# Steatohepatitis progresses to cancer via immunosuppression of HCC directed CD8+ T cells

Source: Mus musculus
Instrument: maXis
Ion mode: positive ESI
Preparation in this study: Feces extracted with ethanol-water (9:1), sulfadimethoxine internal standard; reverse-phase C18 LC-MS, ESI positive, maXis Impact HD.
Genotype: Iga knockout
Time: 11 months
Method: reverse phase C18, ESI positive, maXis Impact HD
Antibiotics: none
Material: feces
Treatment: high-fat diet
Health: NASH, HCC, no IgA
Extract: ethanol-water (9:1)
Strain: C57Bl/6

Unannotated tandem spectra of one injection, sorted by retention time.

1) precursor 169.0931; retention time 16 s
112.895:3 143.037:4 151.048:4 152.029:8 153.029:3
165.016:3 169.093:100

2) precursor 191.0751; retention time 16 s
84.077:4 108.946:3 122.922:30 123.964:2 132.062:3
134.020:5 138.050:2 144.139:3 145.051:3 147.004:3
148.973:4 191.076:100

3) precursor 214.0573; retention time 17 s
90.052:5 110.073:5 126.046:5 130.080:4 134.017:5
142.035:7 155.135:5 173.035:4 177.059:5 197.094:4
203.040:5 212.169:4 214.058:100

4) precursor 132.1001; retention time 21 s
86.093:97 87.097:4 132.100:100

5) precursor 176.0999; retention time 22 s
84.042:19 85.025:3 102.050:2 113.069:13 114.050:3
115.084:4 116.068:6 118.084:16 129.100:13 130.047:20
130.084:18 131.087:2 156.080:3 157.060:3 157.093:2
158.077:4 159.074:100 160.077:9 168.087:2

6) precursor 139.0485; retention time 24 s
84.075:1 93.041:2 95.060:1 97.073:1 107.063:1
111.024:1 113.055:1 121.038:18 121.064:1 128.019:1
137.043:1 139.048:100

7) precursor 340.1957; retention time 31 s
86.095:24 110.069:3 112.115:3 132.069:5 132.100:100
133.102:9 135.108:3 137.842:3 147.077:3 158.077:3
159.027:26 162.071:3 178.048:3 180.027:3 185.118:3
205.123:3 209.006:3 209.096:4 251.114:3 251.149:3
274.061:3 276.254:3 292.022:3 302.122:3 311.164:3
329.157:3 331.213:4 338.188:3

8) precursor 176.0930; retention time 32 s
76.037:4 84.042:11 85.026:4 97.005:4 112.063:4
113.069:4 114.944:4 116.067:15 116.985:5 118.084:33
129.099:28 130.046:25 130.084:33 131.031:5 131.052:7
131.088:5 131.990:4 132.960:3 134.045:5 139.997:4
142.951:4 155.099:6 157.086:4 159.050:4 159.077:19
160.078:7 176.090:100

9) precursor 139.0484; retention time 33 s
79.034:9 98.972:27 108.956:9 111.968:10 116.988:13
120.037:11 120.995:8 121.035:29 121.070:5 124.997:13
129.043:9 137.049:8 139.047:100

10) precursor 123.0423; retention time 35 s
95.046:21 96.041:4 123.041:100

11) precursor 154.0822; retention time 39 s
94.059:6 110.030:14 110.070:15 111.987:10 113.059:7
115.105:6 124.991:7 129.995:10 130.960:4 132.956:22
136.011:15 142.950:6 150.969:15 154.083:100

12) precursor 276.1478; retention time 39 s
84.082:57 86.095:46 113.065:34 120.067:55 130.084:39
132.097:75 143.118:43 145.065:73 148.005:48 150.982:37
159.074:96 163.148:39 171.109:42 172.101:51 174.071:37
184.953:37 187.106:48 187.970:37 189.005:37 192.971:45
195.022:57 195.118:76 207.015:48 212.884:39 221.070:36
230.134:63 238.142:64 258.129:100

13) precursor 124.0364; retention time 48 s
84.071:7 84.958:7 124.037:100

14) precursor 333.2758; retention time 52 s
81.067:10 104.050:5 126.051:5 129.091:8 133.057:12
142.011:6 150.138:9 151.037:6 151.124:7 161.124:6
177.146:5 181.982:6 187.073:5 189.085:5 197.166:5
206.207:8 214.122:7 217.085:30 245.209:6 271.073:5
271.990:5 287.254:5 288.906:6 313.283:5 331.184:6
331.224:5 331.261:100 333.278:83

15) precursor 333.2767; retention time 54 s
84.078:8 107.080:14 121.098:8 146.988:9 155.127:10
157.072:9 159.115:10 176.098:8 183.114:10 185.051:10
188.166:8 197.778:8 199.148:9 201.090:8 205.122:12
216.089:21 217.082:12 218.099:8 221.150:10 236.178:9
252.049:8 272.108:15 276.011:8 287.775:13 288.234:9
315.176:9 331.261:87 333.275:100

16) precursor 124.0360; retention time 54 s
84.956:27 95.046:11 102.966:9 124.036:100

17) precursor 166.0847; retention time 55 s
80.941:2 84.957:7 107.047:3 120.078:100 122.069:3
122.128:2 124.085:2 125.983:11 129.100:3 131.037:3
143.995:10 149.055:7 149.086:3 150.043:2 151.094:5
162.004:4 166.086:49

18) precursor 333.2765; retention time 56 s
84.077:7 105.065:6 147.078:10 150.104:7 161.073:7
173.125:7 177.076:7 195.123:7 200.126:7 216.099:14
216.977:7 221.156:13 228.136:8 229.118:14 230.124:7
231.974:6 234.125:7 240.016:7 287.232:15 288.090:6
288.176:8 291.256:6 313.284:7 315.164:22 316.154:7
331.214:7 331.259:100 333.277:85

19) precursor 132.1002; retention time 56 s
86.094:63 87.097:9 119.960:7 132.100:100

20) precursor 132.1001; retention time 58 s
86.093:100 87.101:7 90.934:5 103.053:15 108.955:8
115.036:6 132.098:76

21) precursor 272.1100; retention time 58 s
97.027:7 112.043:7 116.984:5 145.059:5 149.126:6
156.073:6 173.090:16 175.087:6 178.133:5 179.067:5
183.109:5 187.062:5 199.953:5 205.013:6 214.922:7
225.083:5 226.981:5 228.946:7 229.945:5 232.159:6
236.105:6 237.084:5 241.084:5 244.033:7 246.153:7
253.067:5 270.173:7 272.112:100

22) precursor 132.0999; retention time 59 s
84.959:8 86.093:88 87.097:7 103.051:20 104.057:7
113.939:7 120.979:5 132.100:100

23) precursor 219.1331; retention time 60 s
84.962:15 86.093:23 87.052:16 102.032:6 116.979:9
118.088:8 132.098:100 132.958:7 133.105:10 136.077:10
143.994:10 148.988:14 150.971:6 156.101:8 158.969:8
173.125:31 174.133:8 174.975:13 175.085:10 177.008:9
195.012:32 201.120:20 207.755:12 217.150:11 219.129:95

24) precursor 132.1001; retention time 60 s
84.958:7 86.095:71 103.035:3 103.052:17 104.057:13
106.023:5 116.072:6 121.005:7 122.016:5 132.101:100

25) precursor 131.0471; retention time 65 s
84.040:9 84.954:11 86.092:36 102.967:4 103.051:100
131.047:36

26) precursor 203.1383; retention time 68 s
86.093:13 88.035:2 90.049:2 118.082:3 126.054:4
129.095:2 132.100:40 138.052:3 143.119:3 144.068:2
150.977:2 155.972:3 157.017:2 157.099:3 157.132:23
166.082:2 173.978:7 175.125:2 176.020:2 176.962:2
178.984:2 182.105:3 184.055:4 184.170:2 185.109:3
185.127:3 193.111:2 203.140:100

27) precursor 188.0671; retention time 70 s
94.993:7 97.969:7 135.099:7 143.984:4 144.947:6
145.074:9 163.934:4 169.069:5 170.986:8 188.065:100

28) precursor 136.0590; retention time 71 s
85.939:4 88.949:7 98.976:5 114.028:10 119.033:5
126.032:6 136.061:100

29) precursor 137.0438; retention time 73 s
96.050:5 119.032:6 119.051:7 137.044:100

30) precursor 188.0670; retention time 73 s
84.959:4 86.093:17 94.061:3 98.971:5 100.987:4
113.071:3 113.961:2 116.980:4 129.100:3 132.101:27
133.976:2 134.996:5 141.004:3 141.952:2 142.997:3
143.115:33 143.996:1 144.119:4 159.967:3 162.006:3
164.021:2 171.111:7 174.891:2 177.019:4 179.982:3
180.017:3 181.952:4 188.067:100

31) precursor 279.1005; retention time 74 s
81.066:22 104.051:22 115.031:14 119.079:17 120.078:16
130.047:17 130.077:10 133.037:13 138.053:10 143.108:14
150.060:23 158.041:16 158.987:11 159.082:14 166.073:11
172.116:13 174.122:11 183.083:10 189.065:12 202.124:11
203.042:12 214.143:18 216.062:17 232.135:14 238.015:16
262.073:20 263.235:14 279.102:100

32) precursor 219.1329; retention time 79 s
115.003:5 117.985:7 130.063:4 132.045:6 132.099:30
132.955:4 132.976:5 148.973:4 150.968:4 154.970:4
159.994:5 165.126:5 167.022:6 171.016:5 173.126:4
174.982:4 175.075:6 175.991:4 177.004:10 187.974:7
190.006:6 190.061:7 195.019:20 197.018:6 201.124:25
202.021:4 216.926:7 219.134:100

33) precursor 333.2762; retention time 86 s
81.067:3 104.046:4 105.063:6 112.046:13 145.047:4
150.058:4 171.116:5 177.160:3 201.122:5 210.054:3
217.096:5 237.010:5 239.236:3 263.210:4 269.205:3
269.225:4 269.241:3 275.074:3 276.267:4 287.238:3
288.246:3 295.084:4 298.914:4 314.300:4 315.177:4
324.089:4 331.260:87 333.278:100

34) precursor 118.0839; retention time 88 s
86.942:5 98.959:10 98.972:14 118.084:100

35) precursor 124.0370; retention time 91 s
84.956:26 124.037:100

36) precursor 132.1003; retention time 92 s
86.094:100 90.946:9 103.050:5 112.027:17 114.047:8
132.098:72

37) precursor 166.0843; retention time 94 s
84.077:6 84.957:36 89.011:8 110.031:25 120.043:8
120.078:100 121.083:4 124.024:6 125.984:14 128.040:8
143.995:60 144.998:12 149.049:5 162.004:10 166.084:88

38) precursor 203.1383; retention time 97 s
86.093:15 98.057:9 105.067:7 107.045:9 110.069:9
114.034:10 120.078:18 126.052:18 132.069:8 132.101:86
133.059:10 133.104:9 138.051:17 144.063:30 157.130:17
162.111:9 163.964:10 168.069:15 168.107:7 175.125:11
176.119:10 177.009:11 178.980:10 179.137:10 180.102:11
186.074:70 194.995:8 203.136:100

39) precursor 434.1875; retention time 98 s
86.093:3 102.053:4 127.084:3 147.074:2 151.085:3
169.096:10 175.118:3 183.113:4 201.072:6 209.126:2
217.077:3 218.095:3 240.171:3 262.065:2 273.114:3
274.142:3 289.169:3 290.144:2 315.133:2 323.152:8
341.066:2 389.170:2 392.172:2 416.173:3 416.194:3
416.214:3 432.207:12 434.184:100

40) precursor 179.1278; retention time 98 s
84.076:13 86.064:4 86.093:83 91.034:7 95.971:4
98.058:4 100.047:5 101.104:7 109.061:7 111.965:4
117.051:4 119.047:13 125.069:6 129.099:9 130.064:6
130.087:6 132.080:4 134.994:7 147.113:26 157.969:4
159.083:7 160.059:5 171.064:7 175.114:5 179.127:100

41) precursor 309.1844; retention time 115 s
81.067:5 86.093:100 87.096:6 102.052:4 116.068:7
120.079:6 129.100:8 147.111:7 154.057:4 158.090:6
169.131:5 173.127:18 175.117:33 187.144:21 201.121:11
202.123:4 215.139:25 244.163:6 245.225:5 247.242:6
252.095:7 269.120:6 287.133:9 298.676:4 300.180:5
304.159:8 307.173:4 309.183:64

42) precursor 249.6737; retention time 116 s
84.077:6 86.094:100 90.972:3 101.103:4 110.070:6
112.083:6 115.085:4 116.069:5 120.079:6 130.098:5
140.083:8 156.076:7 158.094:4 166.060:4 175.092:5
175.118:36 176.122:10 178.132:4 199.179:72 200.181:15
213.125:4 216.119:4 217.139:3 227.174:52 228.177:4
243.160:5 248.104:5 248.156:6

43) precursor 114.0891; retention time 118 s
90.946:2 97.061:3 114.090:100

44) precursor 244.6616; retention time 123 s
84.077:17 86.094:100 102.088:6 104.052:5 114.062:6
120.077:12 129.098:27 130.085:17 130.106:9 133.002:5
143.117:5 167.093:10 169.116:6 173.080:6 173.127:12
175.116:9 183.105:5 195.962:6 198.114:7 201.125:9
201.149:5 202.073:7 203.085:8 204.134:16 216.109:5
225.159:8 228.145:7 243.133:10

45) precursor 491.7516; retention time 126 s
84.041:8 86.094:48 101.068:11 110.068:9 120.078:47
171.069:6 173.128:7 209.094:7 212.138:11 240.134:25
242.149:21 243.134:8 255.143:31 258.145:16 275.174:11
276.128:10 343.210:10 363.182:9 386.202:40 419.724:11
424.696:13 452.221:8 480.225:10 488.723:18 489.229:14
489.737:8 490.242:11 491.753:100

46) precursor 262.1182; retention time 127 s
81.033:10 86.094:26 103.035:10 104.051:15 118.068:10
120.078:99 123.113:12 129.103:22 130.063:21 130.083:13
132.078:28 133.060:12 146.060:27 147.061:11 149.009:14
159.092:28 170.057:16 185.125:16 188.070:85 195.089:11
197.129:10 198.110:10 205.095:35 206.106:12 216.107:19
216.221:11 248.143:18 262.121:100

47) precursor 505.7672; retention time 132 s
84.078:5 86.092:2 110.069:5 120.079:4 129.101:7
162.064:2 173.129:2 179.093:2 187.103:3 190.062:2
191.097:2 207.087:4 215.138:6 224.112:2 229.116:2
229.155:18 230.159:4 235.083:7 240.095:2 252.105:7
253.100:3 263.075:2 272.089:2 350.109:3 367.140:5
409.139:3 503.273:4 505.768:100

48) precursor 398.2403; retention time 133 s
86.093:100 116.069:9 129.100:10 136.073:26 141.103:12
147.112:11 150.090:12 175.119:15 187.146:9 188.071:9
199.103:17 199.181:92 200.182:13 203.070:11 223.105:10
227.106:15 227.176:62 229.153:14 241.103:11 245.179:11
251.104:10 271.135:11 285.142:19 298.211:32 299.216:12
311.176:11 342.169:12 396.206:20

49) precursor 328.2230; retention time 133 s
84.078:14 86.093:54 110.068:20 114.088:14 116.069:63
120.079:63 121.083:17 129.099:22 130.085:12 132.101:10
159.084:10 173.126:11 175.120:12 183.148:41 185.164:43
187.138:12 196.133:19 211.145:18 213.126:12 213.157:50
214.163:11 215.137:32 229.151:14 309.673:11 325.160:13
326.171:38 326.206:68 328.224:100

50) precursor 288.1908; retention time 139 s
84.041:14 84.077:17 86.095:100 110.069:22 116.067:29
120.078:19 129.100:81 130.101:21 132.101:48 143.117:31
144.103:11 157.096:67 158.090:12 171.110:39 172.123:17
176.106:19 177.106:23 183.091:21 189.124:58 215.141:20
230.103:13 231.078:15 234.121:14 243.168:18 251.146:34
258.250:12 260.092:12 288.192:72

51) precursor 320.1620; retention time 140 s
84.041:29 86.093:100 87.049:21 113.064:23 116.067:47
120.077:45 127.085:72 129.100:68 130.062:33 131.067:22
136.074:33 143.116:28 150.057:41 155.085:31 161.071:21
171.111:42 187.110:43 201.127:31 211.152:24 215.117:23
215.140:29 229.153:100 230.158:27 263.141:31 301.202:26
318.130:22 318.193:46 320.163:52
